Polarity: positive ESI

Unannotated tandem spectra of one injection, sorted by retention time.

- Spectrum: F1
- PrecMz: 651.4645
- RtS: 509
M/Z & RA \\
163.039 & 122 \\
203.067 & 193 \\
245.117 & 295 \\
247.093 & 167 \\
263.128 & 126 \\
303.156 & 106 \\
305.138 & 999 \\
306.143 & 269 \\
323.150 & 514 \\
324.155 & 175 \\
371.226 & 210 \\
439.287 & 280 \\
440.277 & 105 \\
457.295 & 225 \\
497.309 & 126 \\
515.338 & 418 \\
516.338 & 220 \\
564.413 & 113 \\
648.421 & 122 \\
648.458 & 102 \\
649.426 & 116 \\
649.463 & 180 \\
$$$$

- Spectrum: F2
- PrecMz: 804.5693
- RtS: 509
M/Z & RA \\
81.029 & 117 \\
101.096 & 147 \\
117.092 & 696 \\
175.133 & 268 \\
186.126 & 314 \\
215.144 & 235 \\
233.174 & 139 \\
244.164 & 317 \\
245.182 & 131 \\
273.188 & 188 \\
279.193 & 142 \\
301.201 & 164 \\
302.207 & 268 \\
309.278 & 169 \\
447.293 & 279 \\
662.441 & 142 \\
722.980 & 117 \\
800.533 & 262 \\
801.560 & 999 \\
802.003 & 177 \\
802.524 & 619 \\
803.026 & 265 \\
$$$$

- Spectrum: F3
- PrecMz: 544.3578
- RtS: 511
M/Z & RA \\
103.039 & 41 \\
107.086 & 31 \\
109.102 & 33 \\
121.102 & 38 \\
135.117 & 33 \\
136.076 & 55 \\
157.104 & 43 \\
171.144 & 41 \\
227.199 & 64 \\
228.819 & 48 \\
241.153 & 36 \\
244.168 & 51 \\
259.153 & 37 \\
281.285 & 34 \\
291.197 & 53 \\
313.217 & 31 \\
319.228 & 41 \\
368.304 & 46 \\
402.252 & 44 \\
541.365 & 44 \\
542.431 & 53 \\
544.358 & 999 \\
$$$$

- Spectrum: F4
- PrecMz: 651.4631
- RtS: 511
M/Z & RA \\
109.100 & 95 \\
245.123 & 111 \\
247.094 & 217 \\
249.117 & 166 \\
263.130 & 180 \\
273.153 & 99 \\
287.129 & 108 \\
305.139 & 999 \\
306.140 & 127 \\
323.150 & 436 \\
371.225 & 113 \\
439.281 & 261 \\
457.295 & 145 \\
498.321 & 95 \\
515.337 & 540 \\
563.416 & 148 \\
564.422 & 129 \\
648.422 & 413 \\
648.933 & 288 \\
649.425 & 307 \\
649.492 & 198 \\
649.917 & 122 \\
$$$$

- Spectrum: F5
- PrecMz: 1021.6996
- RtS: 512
M/Z & RA \\
129.055 & 8 \\
199.116 & 12 \\
215.120 & 8 \\
227.200 & 62 \\
237.116 & 9 \\
291.209 & 9 \\
301.164 & 10 \\
468.314 & 9 \\
506.369 & 9 \\
514.345 & 9 \\
567.421 & 8 \\
821.512 & 15 \\
938.610 & 10 \\
980.579 & 10 \\
1005.451 & 10 \\
1017.172 & 11 \\
1017.678 & 123 \\
1018.675 & 98 \\
1019.678 & 73 \\
1019.763 & 9 \\
1020.150 & 16 \\
1021.700 & 999 \\
$$$$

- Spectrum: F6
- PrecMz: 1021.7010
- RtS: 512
M/Z & RA \\
215.130 & 19 \\
216.131 & 11 \\
227.199 & 56 \\
228.203 & 12 \\
283.264 & 15 \\
309.279 & 11 \\
325.281 & 9 \\
499.276 & 10 \\
821.510 & 16 \\
875.071 & 9 \\
927.151 & 10 \\
939.613 & 9 \\
1017.669 & 135 \\
1018.142 & 16 \\
1018.689 & 43 \\
1019.029 & 13 \\
1019.108 & 12 \\
1019.162 & 14 \\
1019.657 & 17 \\
1019.703 & 19 \\
1020.161 & 11 \\
1021.700 & 999 \\
$$$$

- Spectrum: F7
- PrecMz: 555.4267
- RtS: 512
M/Z & RA \\
123.040 & 23 \\
131.092 & 24 \\
139.076 & 17 \\
183.105 & 24 \\
195.095 & 31 \\
196.096 & 23 \\
215.099 & 18 \\
225.148 & 17 \\
241.108 & 17 \\
283.177 & 15 \\
289.137 & 18 \\
295.229 & 15 \\
411.367 & 55 \\
412.354 & 27 \\
458.323 & 18 \\
470.444 & 17 \\
552.033 & 29 \\
552.374 & 26 \\
552.693 & 19 \\
553.352 & 29 \\
553.383 & 31 \\
555.422 & 999 \\
$$$$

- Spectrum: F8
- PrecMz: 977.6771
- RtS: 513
M/Z & RA \\
115.077 & 10 \\
227.201 & 30 \\
275.126 & 11 \\
309.279 & 17 \\
311.288 & 20 \\
323.265 & 12 \\
325.257 & 20 \\
700.363 & 10 \\
773.473 & 10 \\
777.508 & 24 \\
808.622 & 10 \\
890.570 & 25 \\
891.071 & 11 \\
973.648 & 195 \\
973.732 & 41 \\
974.074 & 15 \\
974.646 & 110 \\
975.115 & 12 \\
975.199 & 11 \\
975.650 & 55 \\
976.130 & 22 \\
977.674 & 999 \\
$$$$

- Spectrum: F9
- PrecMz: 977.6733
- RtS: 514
M/Z & RA \\
147.105 & 7 \\
171.136 & 9 \\
227.203 & 24 \\
228.201 & 25 \\
314.017 & 7 \\
323.259 & 11 \\
500.352 & 7 \\
523.346 & 6 \\
773.455 & 9 \\
777.496 & 14 \\
872.434 & 7 \\
926.524 & 7 \\
954.061 & 7 \\
973.639 & 100 \\
973.715 & 35 \\
974.634 & 66 \\
974.736 & 12 \\
975.126 & 7 \\
975.645 & 43 \\
976.060 & 11 \\
976.130 & 9 \\
977.677 & 999 \\
$$$$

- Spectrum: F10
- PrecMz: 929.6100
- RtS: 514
M/Z & RA \\
211.138 & 73 \\
215.125 & 110 \\
227.201 & 141 \\
307.263 & 75 \\
309.273 & 60 \\
311.293 & 65 \\
799.847 & 66 \\
811.539 & 60 \\
844.570 & 73 \\
847.530 & 65 \\
881.755 & 59 \\
903.617 & 60 \\
925.580 & 88 \\
925.648 & 170 \\
926.098 & 78 \\
926.558 & 88 \\
926.601 & 106 \\
926.650 & 111 \\
927.625 & 201 \\
927.675 & 242 \\
928.093 & 95 \\
929.617 & 999 \\
$$$$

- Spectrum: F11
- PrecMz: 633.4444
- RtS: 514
M/Z & RA \\
81.031 & 49 \\
124.064 & 51 \\
140.077 & 58 \\
177.121 & 51 \\
197.155 & 68 \\
227.122 & 87 \\
249.146 & 49 \\
267.176 & 49 \\
291.221 & 45 \\
311.293 & 59 \\
311.318 & 56 \\
445.345 & 66 \\
487.337 & 80 \\
583.970 & 59 \\
601.389 & 45 \\
608.362 & 52 \\
630.432 & 242 \\
630.498 & 113 \\
631.347 & 63 \\
631.456 & 284 \\
631.545 & 59 \\
633.446 & 999 \\
$$$$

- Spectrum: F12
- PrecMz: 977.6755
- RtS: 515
M/Z & RA \\
89.055 & 14 \\
175.130 & 10 \\
227.200 & 27 \\
228.201 & 15 \\
309.274 & 14 \\
371.224 & 11 \\
662.067 & 10 \\
777.498 & 13 \\
833.512 & 10 \\
890.558 & 12 \\
973.638 & 78 \\
973.718 & 39 \\
974.598 & 18 \\
974.649 & 47 \\
974.713 & 24 \\
974.927 & 12 \\
975.105 & 11 \\
975.588 & 16 \\
975.662 & 40 \\
975.942 & 12 \\
976.113 & 12 \\
977.673 & 999 \\
$$$$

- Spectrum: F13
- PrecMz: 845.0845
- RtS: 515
M/Z & RA \\
110.072 & 53 \\
193.123 & 62 \\
215.172 & 52 \\
244.151 & 57 \\
255.195 & 52 \\
283.256 & 57 \\
307.264 & 74 \\
309.277 & 233 \\
311.292 & 67 \\
322.235 & 57 \\
700.461 & 81 \\
765.487 & 172 \\
841.553 & 146 \\
841.603 & 182 \\
842.028 & 63 \\
842.096 & 71 \\
842.556 & 64 \\
842.613 & 130 \\
843.066 & 146 \\
843.510 & 126 \\
843.576 & 248 \\
845.087 & 999 \\
$$$$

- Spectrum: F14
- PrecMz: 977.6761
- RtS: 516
M/Z & RA \\
199.130 & 14 \\
215.124 & 14 \\
227.146 & 18 \\
227.199 & 97 \\
228.203 & 17 \\
309.286 & 28 \\
311.297 & 22 \\
369.209 & 17 \\
777.502 & 32 \\
891.560 & 28 \\
973.598 & 19 \\
973.677 & 40 \\
973.727 & 49 \\
974.058 & 18 \\
974.611 & 61 \\
974.719 & 20 \\
975.110 & 25 \\
975.581 & 23 \\
975.653 & 35 \\
976.112 & 20 \\
976.148 & 22 \\
977.677 & 999 \\
$$$$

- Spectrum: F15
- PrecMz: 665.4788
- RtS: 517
M/Z & RA \\
81.071 & 232 \\
217.085 & 209 \\
247.098 & 252 \\
248.100 & 111 \\
249.117 & 169 \\
259.133 & 265 \\
260.139 & 189 \\
277.146 & 97 \\
301.142 & 230 \\
319.154 & 999 \\
337.165 & 492 \\
338.168 & 107 \\
371.227 & 118 \\
439.281 & 413 \\
440.286 & 138 \\
457.293 & 170 \\
529.350 & 554 \\
530.356 & 155 \\
563.406 & 169 \\
564.414 & 217 \\
662.472 & 160 \\
665.481 & 120 \\
$$$$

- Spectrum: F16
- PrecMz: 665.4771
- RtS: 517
M/Z & RA \\
81.070 & 299 \\
217.083 & 141 \\
259.133 & 479 \\
260.134 & 148 \\
277.143 & 133 \\
301.139 & 170 \\
315.158 & 246 \\
319.154 & 589 \\
337.164 & 698 \\
338.164 & 202 \\
371.221 & 282 \\
439.283 & 668 \\
440.290 & 149 \\
457.292 & 281 \\
529.354 & 999 \\
530.357 & 372 \\
563.412 & 497 \\
564.416 & 295 \\
662.452 & 195 \\
663.420 & 183 \\
663.464 & 213 \\
665.487 & 231 \\
$$$$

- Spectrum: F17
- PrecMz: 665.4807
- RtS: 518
M/Z & RA \\
137.131 & 91 \\
205.086 & 229 \\
217.086 & 144 \\
235.095 & 86 \\
247.097 & 204 \\
249.113 & 148 \\
259.134 & 225 \\
277.145 & 202 \\
301.148 & 100 \\
315.162 & 96 \\
319.156 & 999 \\
337.164 & 480 \\
371.222 & 108 \\
439.285 & 368 \\
440.287 & 105 \\
457.290 & 222 \\
529.358 & 380 \\
530.360 & 153 \\
563.402 & 175 \\
564.409 & 91 \\
662.466 & 125 \\
663.456 & 129 \\
$$$$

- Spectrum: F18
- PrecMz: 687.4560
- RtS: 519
M/Z & RA \\
283.257 & 82 \\
285.279 & 93 \\
299.125 & 110 \\
311.292 & 108 \\
319.136 & 82 \\
359.145 & 273 \\
360.161 & 110 \\
411.362 & 179 \\
475.793 & 84 \\
482.262 & 86 \\
491.298 & 152 \\
514.682 & 93 \\
550.333 & 104 \\
551.318 & 154 \\
683.948 & 201 \\
684.514 & 135 \\
684.762 & 88 \\
684.939 & 128 \\
685.450 & 185 \\
685.505 & 183 \\
685.944 & 117 \\
687.464 & 999 \\
$$$$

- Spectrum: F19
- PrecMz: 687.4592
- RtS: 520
M/Z & RA \\
227.220 & 105 \\
231.101 & 121 \\
241.264 & 119 \\
270.217 & 116 \\
310.292 & 168 \\
340.330 & 130 \\
359.151 & 298 \\
463.278 & 130 \\
482.262 & 108 \\
491.314 & 188 \\
517.400 & 124 \\
551.338 & 119 \\
680.976 & 135 \\
683.502 & 152 \\
683.961 & 171 \\
684.045 & 119 \\
684.473 & 265 \\
684.544 & 270 \\
684.957 & 207 \\
685.460 & 414 \\
685.516 & 326 \\
687.468 & 999 \\
$$$$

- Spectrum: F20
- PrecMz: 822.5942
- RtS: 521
M/Z & RA \\
108.085 & 245 \\
117.091 & 212 \\
118.101 & 126 \\
137.104 & 110 \\
167.147 & 102 \\
175.132 & 300 \\
227.200 & 999 \\
228.204 & 102 \\
233.176 & 550 \\
262.198 & 188 \\
465.329 & 110 \\
506.688 & 84 \\
794.458 & 110 \\
818.535 & 139 \\
819.487 & 122 \\
819.560 & 310 \\
819.618 & 97 \\
820.021 & 150 \\
820.535 & 250 \\
820.576 & 192 \\
821.048 & 137 \\
822.603 & 124 \\
$$$$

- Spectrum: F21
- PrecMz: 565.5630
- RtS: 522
M/Z & RA \\
101.091 & 102 \\
118.099 & 122 \\
127.079 & 136 \\
151.068 & 132 \\
157.107 & 126 \\
175.130 & 149 \\
185.128 & 129 \\
197.117 & 105 \\
281.295 & 330 \\
282.275 & 999 \\
283.287 & 119 \\
299.307 & 428 \\
310.312 & 883 \\
311.311 & 245 \\
313.199 & 105 \\
327.338 & 132 \\
328.338 & 129 \\
340.090 & 105 \\
349.267 & 149 \\
351.252 & 112 \\
467.309 & 166 \\
563.377 & 180 \\
$$$$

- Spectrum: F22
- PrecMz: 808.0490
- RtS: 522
M/Z & RA \\
185.152 & 258 \\
199.131 & 226 \\
307.276 & 226 \\
309.277 & 458 \\
310.287 & 242 \\
311.284 & 226 \\
339.324 & 210 \\
473.249 & 189 \\
639.457 & 268 \\
727.485 & 315 \\
773.528 & 210 \\
802.925 & 273 \\
803.574 & 374 \\
804.033 & 210 \\
804.520 & 436 \\
804.566 & 668 \\
805.030 & 410 \\
805.526 & 541 \\
805.571 & 863 \\
806.019 & 342 \\
806.501 & 410 \\
808.044 & 999 \\
$$$$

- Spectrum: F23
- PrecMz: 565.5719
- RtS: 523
M/Z & RA \\
159.080 & 39 \\
185.090 & 42 \\
233.171 & 72 \\
281.297 & 61 \\
282.280 & 647 \\
283.280 & 213 \\
299.302 & 158 \\
309.329 & 98 \\
310.311 & 587 \\
311.313 & 183 \\
327.335 & 150 \\
357.208 & 48 \\
387.183 & 44 \\
399.741 & 47 \\
409.267 & 41 \\
416.274 & 47 \\
498.420 & 41 \\
562.375 & 54 \\
563.382 & 76 \\
563.432 & 75 \\
563.882 & 39 \\
565.569 & 999 \\
$$$$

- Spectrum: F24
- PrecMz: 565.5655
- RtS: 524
M/Z & RA \\
85.101 & 60 \\
127.072 & 54 \\
177.110 & 45 \\
189.101 & 52 \\
233.164 & 54 \\
261.130 & 66 \\
261.233 & 57 \\
267.179 & 50 \\
280.318 & 44 \\
281.296 & 93 \\
282.279 & 920 \\
283.285 & 194 \\
299.303 & 109 \\
300.306 & 44 \\
309.319 & 98 \\
310.312 & 504 \\
311.318 & 262 \\
327.341 & 150 \\
441.272 & 51 \\
549.490 & 44 \\
563.442 & 143 \\
565.570 & 999 \\
$$$$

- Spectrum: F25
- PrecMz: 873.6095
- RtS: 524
M/Z & RA \\
125.095 & 170 \\
219.085 & 128 \\
229.141 & 190 \\
260.166 & 121 \\
544.049 & 118 \\
665.726 & 131 \\
753.972 & 121 \\
788.023 & 118 \\
788.518 & 157 \\
790.035 & 124 \\
869.571 & 534 \\
869.618 & 380 \\
870.007 & 160 \\
870.059 & 789 \\
870.266 & 157 \\
870.572 & 164 \\
870.637 & 219 \\
871.117 & 141 \\
871.557 & 324 \\
871.618 & 504 \\
872.046 & 364 \\
873.605 & 999 \\
$$$$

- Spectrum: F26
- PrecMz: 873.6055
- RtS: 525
M/Z & RA \\
199.136 & 46 \\
213.112 & 48 \\
244.180 & 59 \\
283.263 & 62 \\
307.261 & 66 \\
309.278 & 100 \\
310.294 & 52 \\
489.319 & 52 \\
610.611 & 53 \\
666.404 & 49 \\
755.547 & 75 \\
789.919 & 56 \\
790.527 & 59 \\
863.563 & 59 \\
869.573 & 205 \\
870.071 & 342 \\
870.573 & 225 \\
871.069 & 152 \\
871.521 & 61 \\
871.600 & 152 \\
872.070 & 89 \\
873.602 & 999 \\
$$$$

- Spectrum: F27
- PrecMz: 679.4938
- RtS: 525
M/Z & RA \\
203.070 & 229 \\
273.152 & 222 \\
275.130 & 274 \\
277.143 & 133 \\
291.157 & 192 \\
315.158 & 105 \\
333.169 & 945 \\
334.174 & 232 \\
351.180 & 783 \\
352.184 & 140 \\
399.253 & 240 \\
400.255 & 114 \\
467.316 & 575 \\
468.321 & 170 \\
485.327 & 323 \\
486.330 & 101 \\
543.369 & 999 \\
544.365 & 281 \\
591.441 & 400 \\
592.448 & 231 \\
677.488 & 193 \\
679.491 & 125 \\
$$$$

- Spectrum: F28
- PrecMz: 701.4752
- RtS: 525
M/Z & RA \\
195.140 & 83 \\
273.170 & 73 \\
283.263 & 73 \\
309.270 & 119 \\
311.327 & 98 \\
373.166 & 414 \\
374.160 & 73 \\
395.215 & 90 \\
449.266 & 85 \\
463.283 & 77 \\
495.269 & 125 \\
505.330 & 175 \\
520.359 & 87 \\
564.342 & 106 \\
565.353 & 212 \\
566.357 & 104 \\
613.453 & 73 \\
698.442 & 90 \\
698.969 & 77 \\
699.469 & 341 \\
699.528 & 256 \\
701.476 & 999 \\
$$$$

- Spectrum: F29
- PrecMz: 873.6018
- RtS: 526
M/Z & RA \\
157.095 & 28 \\
186.125 & 42 \\
308.268 & 28 \\
309.280 & 35 \\
310.280 & 33 \\
323.260 & 39 \\
332.233 & 29 \\
495.280 & 28 \\
555.381 & 30 \\
701.481 & 39 \\
702.498 & 46 \\
708.462 & 29 \\
869.567 & 116 \\
869.638 & 57 \\
870.057 & 132 \\
870.567 & 92 \\
871.076 & 132 \\
871.144 & 67 \\
871.565 & 103 \\
871.611 & 120 \\
872.047 & 67 \\
873.604 & 999 \\
$$$$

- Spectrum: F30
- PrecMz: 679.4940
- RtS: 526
M/Z & RA \\
203.070 & 189 \\
233.117 & 127 \\
235.131 & 103 \\
273.146 & 241 \\
275.127 & 261 \\
277.142 & 237 \\
291.159 & 288 \\
315.158 & 150 \\
331.190 & 130 \\
333.170 & 917 \\
334.172 & 243 \\
351.179 & 825 \\
352.182 & 123 \\
399.253 & 286 \\
467.315 & 475 \\
468.317 & 207 \\
485.320 & 160 \\
543.368 & 999 \\
544.371 & 444 \\
591.442 & 334 \\
592.442 & 181 \\
679.495 & 203 \\
$$$$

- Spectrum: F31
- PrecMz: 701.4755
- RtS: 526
M/Z & RA \\
283.099 & 42 \\
313.140 & 40 \\
321.240 & 51 \\
373.164 & 118 \\
374.169 & 127 \\
449.273 & 41 \\
463.279 & 36 \\
494.263 & 50 \\
495.272 & 63 \\
505.329 & 176 \\
564.346 & 118 \\
565.349 & 170 \\
566.348 & 76 \\
631.435 & 42 \\
697.952 & 38 \\
698.101 & 89 \\
698.440 & 51 \\
699.441 & 47 \\
699.485 & 74 \\
699.532 & 106 \\
699.948 & 44 \\
701.473 & 999 \\
$$$$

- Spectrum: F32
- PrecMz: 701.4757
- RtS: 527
M/Z & RA \\
153.051 & 47 \\
277.221 & 44 \\
283.262 & 56 \\
307.250 & 46 \\
373.159 & 189 \\
374.171 & 88 \\
505.330 & 176 \\
564.341 & 52 \\
565.350 & 152 \\
596.323 & 48 \\
617.434 & 70 \\
657.931 & 47 \\
684.481 & 46 \\
697.517 & 92 \\
698.436 & 80 \\
698.504 & 54 \\
698.973 & 54 \\
699.108 & 54 \\
699.486 & 122 \\
699.540 & 170 \\
699.805 & 49 \\
701.475 & 999 \\
$$$$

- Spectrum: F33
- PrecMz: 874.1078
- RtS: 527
M/Z & RA \\
133.088 & 75 \\
298.892 & 41 \\
308.272 & 37 \\
309.271 & 60 \\
579.310 & 40 \\
701.491 & 42 \\
789.511 & 58 \\
791.030 & 71 \\
791.527 & 45 \\
867.002 & 41 \\
869.586 & 57 \\
870.070 & 370 \\
870.208 & 38 \\
870.577 & 178 \\
870.644 & 56 \\
871.081 & 70 \\
871.570 & 172 \\
871.627 & 171 \\
872.054 & 70 \\
872.114 & 98 \\
872.544 & 90 \\
874.105 & 999 \\
$$$$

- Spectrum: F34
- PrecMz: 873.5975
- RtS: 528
M/Z & RA \\
175.073 & 37 \\
175.138 & 32 \\
217.102 & 39 \\
283.261 & 51 \\
299.056 & 42 \\
309.280 & 61 \\
467.315 & 36 \\
564.336 & 37 \\
577.412 & 30 \\
632.458 & 28 \\
701.473 & 32 \\
713.467 & 32 \\
791.027 & 72 \\
853.938 & 28 \\
867.406 & 33 \\
869.568 & 238 \\
870.072 & 196 \\
870.565 & 95 \\
871.067 & 60 \\
871.594 & 101 \\
871.621 & 112 \\
873.600 & 999 \\
$$$$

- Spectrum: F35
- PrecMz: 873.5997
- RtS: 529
M/Z & RA \\
115.074 & 24 \\
215.125 & 21 \\
309.273 & 32 \\
343.340 & 20 \\
431.225 & 19 \\
701.479 & 30 \\
702.482 & 40 \\
788.506 & 27 \\
789.513 & 25 \\
790.522 & 26 \\
791.024 & 31 \\
853.598 & 25 \\
869.570 & 137 \\
870.071 & 297 \\
870.569 & 105 \\
871.072 & 56 \\
871.122 & 45 \\
871.572 & 104 \\
871.623 & 82 \\
871.867 & 30 \\
872.063 & 21 \\
873.599 & 999 \\
$$$$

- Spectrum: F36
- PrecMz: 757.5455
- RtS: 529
M/Z & RA \\
195.126 & 33 \\
195.145 & 26 \\
227.184 & 34 \\
253.144 & 33 \\
283.258 & 52 \\
289.074 & 29 \\
309.281 & 95 \\
311.290 & 31 \\
323.257 & 30 \\
345.199 & 30 \\
601.460 & 30 \\
676.336 & 43 \\
701.471 & 29 \\
723.455 & 31 \\
753.984 & 53 \\
754.498 & 36 \\
754.557 & 37 \\
755.470 & 40 \\
755.532 & 50 \\
755.588 & 80 \\
755.998 & 43 \\
757.548 & 999 \\
$$$$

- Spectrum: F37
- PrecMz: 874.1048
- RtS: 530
M/Z & RA \\
215.132 & 36 \\
283.273 & 38 \\
309.280 & 96 \\
323.255 & 29 \\
324.252 & 40 \\
438.283 & 29 \\
759.504 & 35 \\
789.965 & 29 \\
791.025 & 29 \\
824.534 & 46 \\
844.569 & 29 \\
846.568 & 29 \\
862.556 & 28 \\
869.584 & 36 \\
870.065 & 88 \\
870.579 & 117 \\
871.108 & 59 \\
871.625 & 140 \\
872.077 & 53 \\
872.132 & 48 \\
872.598 & 218 \\
874.104 & 999 \\
$$$$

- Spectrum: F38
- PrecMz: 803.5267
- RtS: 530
M/Z & RA \\
123.077 & 47 \\
134.081 & 47 \\
187.129 & 51 \\
245.227 & 48 \\
307.260 & 183 \\
308.262 & 59 \\
309.276 & 194 \\
561.393 & 51 \\
612.685 & 51 \\
715.523 & 51 \\
716.471 & 47 \\
716.567 & 51 \\
723.482 & 60 \\
780.968 & 58 \\
784.061 & 74 \\
799.564 & 106 \\
800.530 & 129 \\
801.007 & 73 \\
801.048 & 85 \\
801.549 & 329 \\
802.016 & 103 \\
803.532 & 999 \\
$$$$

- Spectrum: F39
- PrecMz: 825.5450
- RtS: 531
M/Z & RA \\
101.058 & 95 \\
131.069 & 68 \\
149.098 & 70 \\
169.086 & 89 \\
175.131 & 60 \\
233.174 & 75 \\
236.152 & 125 \\
283.266 & 63 \\
303.200 & 76 \\
307.257 & 197 \\
309.282 & 243 \\
323.262 & 59 \\
669.967 & 65 \\
737.506 & 68 \\
744.483 & 59 \\
746.498 & 59 \\
821.592 & 70 \\
821.624 & 78 \\
822.531 & 177 \\
823.083 & 72 \\
823.569 & 160 \\
825.541 & 999 \\
$$$$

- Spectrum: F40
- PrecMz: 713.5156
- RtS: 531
M/Z & RA \\
99.078 & 43 \\
101.061 & 43 \\
135.118 & 67 \\
139.069 & 48 \\
236.141 & 45 \\
245.963 & 51 \\
263.239 & 64 \\
283.259 & 59 \\
309.277 & 65 \\
339.299 & 45 \\
385.167 & 43 \\
435.958 & 47 \\
625.488 & 65 \\
709.508 & 44 \\
710.466 & 125 \\
710.516 & 97 \\
710.964 & 93 \\
711.486 & 128 \\
711.537 & 76 \\
711.580 & 94 \\
711.984 & 64 \\
713.519 & 999 \\
$$$$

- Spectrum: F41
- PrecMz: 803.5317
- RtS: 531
M/Z & RA \\
217.117 & 47 \\
219.118 & 40 \\
283.268 & 41 \\
307.259 & 86 \\
309.278 & 196 \\
310.257 & 45 \\
311.293 & 81 \\
323.259 & 64 \\
324.277 & 47 \\
723.474 & 44 \\
724.498 & 45 \\
799.500 & 104 \\
799.556 & 71 \\
799.609 & 50 \\
800.020 & 86 \\
800.526 & 64 \\
800.570 & 71 \\
800.628 & 56 \\
801.048 & 130 \\
801.554 & 294 \\
802.016 & 56 \\
803.535 & 999 \\
$$$$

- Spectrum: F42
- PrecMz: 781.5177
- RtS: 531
M/Z & RA \\
89.066 & 70 \\
117.093 & 88 \\
133.088 & 55 \\
182.155 & 57 \\
222.160 & 75 \\
299.065 & 55 \\
308.266 & 114 \\
309.281 & 318 \\
310.282 & 55 \\
401.226 & 95 \\
565.353 & 57 \\
703.993 & 59 \\
756.291 & 61 \\
777.559 & 88 \\
777.989 & 113 \\
778.019 & 113 \\
778.546 & 68 \\
779.010 & 127 \\
779.497 & 143 \\
779.556 & 213 \\
780.006 & 93 \\
781.517 & 999 \\
$$$$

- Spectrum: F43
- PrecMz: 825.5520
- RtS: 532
M/Z & RA \\
217.142 & 82 \\
294.236 & 59 \\
307.261 & 134 \\
309.288 & 194 \\
311.292 & 96 \\
385.194 & 61 \\
414.215 & 66 \\
449.280 & 61 \\
565.412 & 64 \\
692.530 & 75 \\
738.490 & 100 \\
744.493 & 102 \\
746.504 & 141 \\
779.809 & 78 \\
821.544 & 112 \\
821.996 & 107 \\
822.227 & 71 \\
822.553 & 169 \\
823.057 & 137 \\
823.548 & 216 \\
824.037 & 128 \\
825.541 & 999 \\
$$$$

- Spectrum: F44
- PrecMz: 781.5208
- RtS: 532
M/Z & RA \\
117.085 & 40 \\
283.265 & 38 \\
307.263 & 72 \\
309.280 & 100 \\
312.302 & 36 \\
355.072 & 39 \\
761.529 & 39 \\
762.030 & 44 \\
773.512 & 38 \\
777.511 & 40 \\
777.539 & 54 \\
777.606 & 79 \\
778.034 & 42 \\
778.494 & 50 \\
778.536 & 42 \\
778.582 & 47 \\
779.031 & 90 \\
779.347 & 41 \\
779.502 & 146 \\
779.561 & 109 \\
780.003 & 72 \\
781.518 & 999 \\
$$$$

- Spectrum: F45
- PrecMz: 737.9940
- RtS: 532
M/Z & RA \\
87.042 & 154 \\
89.062 & 128 \\
97.042 & 118 \\
99.086 & 154 \\
206.158 & 128 \\
262.199 & 118 \\
299.059 & 178 \\
307.261 & 283 \\
309.278 & 489 \\
412.363 & 125 \\
485.280 & 187 \\
503.101 & 154 \\
562.518 & 125 \\
651.390 & 118 \\
724.568 & 168 \\
734.511 & 151 \\
734.553 & 293 \\
735.436 & 141 \\
735.487 & 519 \\
735.973 & 496 \\
736.485 & 578 \\
737.994 & 999 \\
$$$$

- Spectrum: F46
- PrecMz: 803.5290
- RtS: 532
M/Z & RA \\
95.087 & 64 \\
283.262 & 97 \\
307.261 & 155 \\
309.277 & 182 \\
310.279 & 61 \\
561.410 & 61 \\
697.434 & 55 \\
721.434 & 64 \\
724.497 & 57 \\
787.503 & 71 \\
797.145 & 55 \\
799.525 & 128 \\
799.628 & 88 \\
800.036 & 57 \\
800.510 & 158 \\
800.566 & 89 \\
801.027 & 80 \\
801.447 & 103 \\
801.512 & 165 \\
801.558 & 185 \\
801.591 & 161 \\
803.530 & 999 \\
$$$$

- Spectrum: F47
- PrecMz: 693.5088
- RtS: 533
M/Z & RA \\
217.089 & 254 \\
275.126 & 332 \\
283.261 & 162 \\
287.163 & 305 \\
305.173 & 208 \\
309.277 & 185 \\
329.167 & 194 \\
343.195 & 170 \\
347.184 & 936 \\
348.183 & 240 \\
365.196 & 616 \\
467.314 & 513 \\
468.321 & 290 \\
486.331 & 240 \\
557.383 & 999 \\
558.386 & 377 \\
569.388 & 154 \\
591.440 & 429 \\
592.450 & 233 \\
690.488 & 162 \\
691.472 & 351 \\
691.954 & 404 \\
$$$$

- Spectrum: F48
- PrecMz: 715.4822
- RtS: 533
M/Z & RA \\
283.261 & 81 \\
305.160 & 75 \\
307.265 & 136 \\
309.285 & 155 \\
310.279 & 85 \\
380.757 & 72 \\
387.186 & 114 \\
448.314 & 66 \\
519.349 & 93 \\
578.360 & 80 \\
579.355 & 73 \\
696.473 & 70 \\
699.473 & 63 \\
711.526 & 73 \\
712.461 & 65 \\
712.969 & 126 \\
713.459 & 312 \\
713.511 & 407 \\
713.584 & 88 \\
713.907 & 75 \\
713.967 & 136 \\
715.483 & 999 \\
$$$$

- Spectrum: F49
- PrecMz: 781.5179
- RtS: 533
M/Z & RA \\
108.084 & 61 \\
115.077 & 64 \\
214.134 & 56 \\
233.172 & 54 \\
247.833 & 84 \\
271.225 & 53 \\
309.277 & 204 \\
323.263 & 133 \\
333.098 & 64 \\
369.209 & 60 \\
501.279 & 56 \\
569.324 & 51 \\
656.745 & 54 \\
702.972 & 74 \\
777.501 & 106 \\
777.573 & 103 \\
778.519 & 90 \\
778.587 & 81 \\
779.524 & 253 \\
779.604 & 64 \\
780.007 & 86 \\
781.517 & 999 \\
$$$$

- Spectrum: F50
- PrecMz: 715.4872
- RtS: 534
M/Z & RA \\
133.102 & 35 \\
307.266 & 85 \\
309.277 & 93 \\
341.169 & 52 \\
387.177 & 174 \\
388.192 & 41 \\
455.253 & 40 \\
463.282 & 51 \\
509.290 & 53 \\
510.286 & 40 \\
519.333 & 92 \\
520.346 & 44 \\
521.283 & 45 \\
578.354 & 99 \\
579.374 & 128 \\
711.490 & 41 \\
712.454 & 58 \\
712.499 & 45 \\
713.465 & 105 \\
713.512 & 163 \\
713.969 & 113 \\
715.483 & 999 \\
$$$$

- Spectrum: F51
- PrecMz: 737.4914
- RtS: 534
M/Z & RA \\
93.068 & 41 \\
109.097 & 42 \\
179.184 & 60 \\
250.055 & 49 \\
299.074 & 45 \\
307.272 & 64 \\
309.275 & 250 \\
311.290 & 63 \\
311.339 & 42 \\
340.682 & 41 \\
399.158 & 55 \\
541.329 & 52 \\
569.497 & 45 \\
717.971 & 44 \\
733.521 & 70 \\
734.521 & 108 \\
734.986 & 96 \\
735.403 & 48 \\
735.471 & 72 \\
735.518 & 157 \\
735.730 & 55 \\
737.493 & 999 \\
$$$$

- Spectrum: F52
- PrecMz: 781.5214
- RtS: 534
M/Z & RA \\
85.102 & 47 \\
133.087 & 68 \\
245.225 & 40 \\
283.270 & 43 \\
307.258 & 66 \\
309.278 & 178 \\
310.275 & 42 \\
317.192 & 43 \\
355.069 & 43 \\
587.307 & 54 \\
769.012 & 42 \\
777.551 & 69 \\
778.020 & 76 \\
778.154 & 41 \\
778.523 & 100 \\
778.588 & 94 \\
779.026 & 69 \\
779.508 & 77 \\
779.533 & 93 \\
779.591 & 76 \\
780.011 & 69 \\
781.519 & 999 \\
$$$$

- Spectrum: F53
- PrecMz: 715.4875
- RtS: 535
M/Z & RA \\
309.277 & 108 \\
329.172 & 35 \\
387.178 & 330 \\
388.186 & 130 \\
463.289 & 37 \\
509.281 & 71 \\
511.304 & 35 \\
512.304 & 35 \\
519.344 & 143 \\
520.357 & 66 \\
534.368 & 47 \\
563.336 & 36 \\
578.355 & 96 \\
579.368 & 205 \\
580.376 & 73 \\
631.397 & 32 \\
712.467 & 32 \\
712.970 & 40 \\
713.468 & 74 \\
713.546 & 64 \\
713.976 & 40 \\
715.490 & 999 \\
$$$$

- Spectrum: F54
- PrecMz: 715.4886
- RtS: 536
M/Z & RA \\
307.260 & 74 \\
309.275 & 98 \\
323.251 & 29 \\
327.164 & 44 \\
387.180 & 239 \\
388.185 & 36 \\
463.273 & 27 \\
464.281 & 27 \\
509.285 & 36 \\
519.360 & 58 \\
520.346 & 36 \\
521.356 & 22 \\
522.283 & 24 \\
578.356 & 95 \\
579.357 & 72 \\
580.370 & 44 \\
712.456 & 29 \\
712.984 & 48 \\
713.445 & 23 \\
713.513 & 92 \\
713.958 & 63 \\
715.489 & 999 \\
$$$$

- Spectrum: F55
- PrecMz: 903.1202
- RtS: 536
M/Z & RA \\
113.097 & 67 \\
283.265 & 93 \\
321.242 & 89 \\
331.200 & 65 \\
411.320 & 65 \\
459.251 & 65 \\
634.396 & 79 \\
679.497 & 67 \\
763.513 & 71 \\
818.527 & 73 \\
824.556 & 89 \\
825.560 & 73 \\
861.047 & 71 \\
898.937 & 83 \\
899.598 & 249 \\
899.661 & 109 \\
900.113 & 75 \\
900.243 & 89 \\
900.583 & 111 \\
900.638 & 309 \\
901.562 & 190 \\
903.124 & 999 \\
$$$$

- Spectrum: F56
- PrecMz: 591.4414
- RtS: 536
M/Z & RA \\
81.069 & 110 \\
117.089 & 304 \\
121.102 & 110 \\
166.123 & 106 \\
219.112 & 94 \\
235.184 & 103 \\
267.123 & 110 \\
273.188 & 106 \\
275.128 & 172 \\
285.285 & 97 \\
377.195 & 160 \\
396.305 & 103 \\
400.814 & 94 \\
467.326 & 182 \\
587.912 & 122 \\
588.543 & 194 \\
589.334 & 97 \\
589.384 & 132 \\
589.425 & 222 \\
589.559 & 144 \\
589.660 & 110 \\
591.440 & 999 \\
$$$$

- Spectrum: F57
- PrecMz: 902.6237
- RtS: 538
M/Z & RA \\
101.095 & 25 \\
209.080 & 23 \\
215.113 & 22 \\
273.195 & 23 \\
331.090 & 24 \\
455.266 & 23 \\
475.325 & 25 \\
534.358 & 34 \\
635.273 & 21 \\
736.494 & 43 \\
737.497 & 45 \\
824.528 & 22 \\
824.561 & 29 \\
825.011 & 23 \\
882.501 & 40 \\
893.605 & 22 \\
899.625 & 105 \\
899.681 & 35 \\
900.057 & 22 \\
900.133 & 57 \\
900.647 & 74 \\
902.621 & 999 \\
$$$$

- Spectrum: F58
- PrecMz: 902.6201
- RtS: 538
M/Z & RA \\
191.149 & 34 \\
406.235 & 32 \\
494.177 & 28 \\
563.386 & 32 \\
616.316 & 32 \\
737.492 & 42 \\
738.005 & 45 \\
738.479 & 28 \\
815.075 & 35 \\
832.567 & 33 \\
838.443 & 28 \\
898.625 & 48 \\
898.680 & 33 \\
898.818 & 31 \\
898.964 & 34 \\
899.083 & 63 \\
899.566 & 51 \\
899.618 & 85 \\
899.899 & 42 \\
900.634 & 99 \\
901.096 & 33 \\
902.621 & 999 \\
$$$$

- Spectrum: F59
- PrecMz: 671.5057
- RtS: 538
M/Z & RA \\
89.060 & 62 \\
133.083 & 71 \\
155.141 & 73 \\
175.132 & 60 \\
193.127 & 73 \\
222.148 & 68 \\
223.092 & 68 \\
284.277 & 58 \\
285.271 & 58 \\
309.284 & 77 \\
311.305 & 79 \\
337.188 & 68 \\
379.757 & 68 \\
481.253 & 66 \\
650.927 & 79 \\
667.940 & 94 \\
667.984 & 62 \\
668.365 & 75 \\
668.470 & 62 \\
669.425 & 130 \\
669.493 & 197 \\
671.504 & 999 \\
$$$$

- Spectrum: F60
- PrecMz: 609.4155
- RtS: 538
M/Z & RA \\
108.088 & 56 \\
159.127 & 47 \\
166.129 & 52 \\
175.144 & 65 \\
211.143 & 49 \\
214.094 & 66 \\
215.139 & 49 \\
233.216 & 47 \\
260.239 & 84 \\
302.829 & 61 \\
312.179 & 49 \\
321.208 & 58 \\
335.205 & 56 \\
339.148 & 58 \\
358.194 & 61 \\
409.358 & 59 \\
525.359 & 117 \\
546.803 & 72 \\
546.919 & 51 \\
607.456 & 122 \\
607.913 & 58 \\
609.411 & 999 \\
$$$$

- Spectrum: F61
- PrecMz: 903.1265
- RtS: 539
M/Z & RA \\
85.104 & 30 \\
175.131 & 37 \\
353.242 & 39 \\
445.240 & 32 \\
544.225 & 33 \\
598.364 & 32 \\
631.428 & 33 \\
671.442 & 33 \\
731.707 & 40 \\
737.480 & 39 \\
782.965 & 30 \\
899.143 & 40 \\
899.608 & 86 \\
899.932 & 44 \\
900.066 & 44 \\
900.145 & 91 \\
900.563 & 52 \\
900.600 & 87 \\
900.741 & 35 \\
901.105 & 43 \\
901.621 & 227 \\
903.125 & 999 \\
$$$$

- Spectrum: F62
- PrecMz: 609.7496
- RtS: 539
M/Z & RA \\
95.086 & 81 \\
99.081 & 72 \\
147.049 & 67 \\
161.127 & 72 \\
177.120 & 64 \\
205.091 & 72 \\
215.178 & 62 \\
260.239 & 69 \\
261.135 & 67 \\
311.300 & 72 \\
343.294 & 69 \\
399.359 & 62 \\
450.247 & 74 \\
481.251 & 59 \\
504.311 & 59 \\
551.310 & 72 \\
606.439 & 79 \\
607.471 & 113 \\
607.557 & 79 \\
607.680 & 69 \\
607.919 & 91 \\
609.750 & 999 \\
$$$$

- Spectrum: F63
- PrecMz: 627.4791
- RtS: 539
M/Z & RA \\
137.125 & 42 \\
185.947 & 39 \\
307.029 & 39 \\
314.948 & 43 \\
393.972 & 62 \\
415.978 & 52 \\
477.997 & 42 \\
479.998 & 54 \\
560.020 & 47 \\
588.534 & 51 \\
609.489 & 51 \\
620.386 & 51 \\
623.056 & 43 \\
624.033 & 625 \\
624.418 & 41 \\
624.463 & 45 \\
625.045 & 131 \\
625.093 & 41 \\
625.402 & 60 \\
625.465 & 107 \\
625.932 & 89 \\
627.481 & 999 \\
$$$$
